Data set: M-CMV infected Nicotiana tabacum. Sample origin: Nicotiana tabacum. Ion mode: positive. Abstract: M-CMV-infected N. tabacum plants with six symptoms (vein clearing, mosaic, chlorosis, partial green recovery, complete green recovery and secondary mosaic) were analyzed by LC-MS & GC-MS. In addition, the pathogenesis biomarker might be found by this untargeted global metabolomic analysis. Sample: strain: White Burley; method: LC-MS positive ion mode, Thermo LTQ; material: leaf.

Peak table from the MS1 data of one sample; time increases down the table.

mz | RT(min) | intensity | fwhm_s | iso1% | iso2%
996.7 | 5.32 | 2.4e4 | 4 | 58 | -
313.3 | 5.32 | 1.9e4 | 3 | - | -
958.3 | 5.32 | 1.6e4 | 4 | - | -
603.7 | 5.32 | 1.5e4 | 7 | - | -
793.7 | 5.32 | 1.5e4 | 13 | - | -
649.5 | 5.32 | 1.5e4 | 2 | - | -
664.4 | 5.32 | 1.4e4 | 3 | - | -
440.7 | 5.32 | 1.3e4 | 6 | - | -
276.2 | 5.32 | 1.3e4 | 7 | - | -
891.1 | 5.32 | 1.2e4 | 5 | - | -
294.3 | 5.33 | 5.4e4 | 2 | - | -
149.1 | 5.33 | 5.1e4 | 2 | - | -
885.8 | 5.33 | 3.2e4 | 9 | - | -
765.9 | 5.33 | 3.0e4 | 3 | - | -
322.3 | 5.33 | 2.6e4 | 6 | - | -
914.0 | 5.33 | 1.8e4 | 4 | - | -
989.6 | 5.33 | 1.7e4 | 6 | - | -
492.4 | 5.33 | 1.6e4 | 3 | - | -
997.3 | 5.33 | 1.6e4 | 6 | - | -
613.1 | 5.33 | 1.5e4 | 2 | - | -
594.4 | 5.33 | 1.2e4 | 3 | - | -
566.7 | 5.33 | 1.1e4 | 3 | - | -
315.3 | 5.33 | 4.2e4 | 2 | - | -
523.0 | 5.33 | 3.2e4 | 2 | - | -
976.9 | 5.33 | 1.3e4 | 5 | - | -
975.7 | 5.33 | 1.2e4 | 12 | - | -
296.2 | 5.34 | 3.5e4 | 4 | - | -
802.8 | 5.34 | 1.2e4 | 2 | - | -
684.2 | 5.34 | 1.2e4 | 7 | - | -
685.4 | 5.34 | 1.2e4 | 9 | - | -
880.2 | 5.35 | 4.0e4 | 12 | - | -
673.6 | 5.35 | 3.3e4 | 2 | - | -
334.3 | 5.35 | 2.8e4 | 2 | - | -
556.9 | 5.35 | 1.8e4 | 1 | - | -
854.3 | 5.35 | 1.5e4 | 4 | - | -
812.7 | 5.35 | 1.4e4 | 2 | - | -
910.8 | 5.35 | 1.3e4 | 10 | - | -
643.7 | 5.35 | 1.1e4 | 13 | - | -
990.9 | 5.35 | 1.1e4 | 3 | - | -
691.4 | 5.35 | 1.1e4 | 6 | - | -
421.4 | 5.36 | 4.3e4 | 1 | - | -
619.6 | 5.36 | 2.7e4 | 2 | - | -
960.4 | 5.36 | 2.0e4 | 3 | - | -
766.5 | 5.36 | 1.7e4 | 2 | - | -
550.9 | 5.36 | 4.6e4 | 2 | 43 | -
737.7 | 5.36 | 2.7e4 | 3 | - | -
641.7 | 5.36 | 1.8e4 | 3 | - | -
713.8 | 5.36 | 1.8e4 | 2 | - | -
977.7 | 5.36 | 1.5e4 | 6 | - | -
602.1 | 5.36 | 1.4e4 | 4 | - | -
349.5 | 5.36 | 1.1e4 | 3 | - | -
886.9 | 5.37 | 2.1e4 | 13 | - | -
631.6 | 5.37 | 1.5e4 | 7 | - | -
760.8 | 5.37 | 1.4e4 | 3 | - | -
964.0 | 5.37 | 1.3e4 | 3 | - | -
605.9 | 5.37 | 1.3e4 | 4 | - | -
917.6 | 5.37 | 1.1e4 | 6 | - | -
881.4 | 5.38 | 4.4e4 | 5 | - | -
312.4 | 5.38 | 1.8e4 | 3 | - | -
955.6 | 5.38 | 1.4e4 | 3 | - | -
733.6 | 5.38 | 1.2e4 | 3 | - | -
870.8 | 5.38 | 1.1e4 | 3 | - | -
851.0 | 5.38 | 1.1e4 | 7 | - | -
990.5 | 5.38 | 1.1e4 | 5 | - | -
637.7 | 5.38 | 1.1e4 | 3 | - | -
887.8 | 5.38 | 4.0e4 | 11 | - | -
639.6 | 5.38 | 2.3e4 | 6 | 38 | -
996.1 | 5.38 | 1.9e4 | 7 | - | -
393.5 | 5.38 | 1.7e4 | 3 | - | -
585.3 | 5.38 | 1.6e4 | 2 | - | -
625.8 | 5.38 | 1.4e4 | 8 | - | -
757.6 | 5.38 | 1.2e4 | 6 | - | -
985.8 | 5.38 | 1.2e4 | 2 | - | -
160.3 | 5.38 | 1.2e4 | 16 | - | -
232.2 | 5.38 | 1.2e4 | 7 | - | -
897.8 | 5.38 | 1.1e4 | 14 | 82 | -
758.8 | 5.38 | 1.1e4 | 3 | - | -
965.9 | 5.39 | 5.2e4 | 5 | 51 | -
386.2 | 5.39 | 4.5e4 | 2 | - | -
353.3 | 5.39 | 3.9e4 | 2 | - | -
395.5 | 5.39 | 2.7e4 | 3 | - | -
714.2 | 5.39 | 2.6e4 | 1 | - | -
715.3 | 5.39 | 2.2e4 | 2 | - | -
308.3 | 5.39 | 1.7e4 | 3 | - | -
689.9 | 5.39 | 1.6e4 | 7 | - | -
925.0 | 5.39 | 1.6e4 | 6 | - | -
855.1 | 5.39 | 1.4e4 | 4 | - | -
635.6 | 5.39 | 1.4e4 | 2 | - | -
783.8 | 5.39 | 1.3e4 | 5 | - | -
930.7 | 5.39 | 1.3e4 | 6 | - | -
922.5 | 5.39 | 1.3e4 | 3 | - | -
867.0 | 5.39 | 1.3e4 | 6 | - | -
825.6 | 5.39 | 1.1e4 | 9 | 78 | -
741.7 | 5.39 | 1.1e4 | 4 | - | -
971.9 | 5.39 | 1.0e4 | 9 | - | -
583.0 | 5.40 | 4.7e4 | 2 | - | -
95.5 | 5.40 | 4.3e4 | 4 | - | -
834.9 | 5.40 | 3.1e4 | 3 | - | -
836.1 | 5.40 | 2.7e4 | 4 | - | -
390.5 | 5.40 | 2.5e4 | 3 | - | -
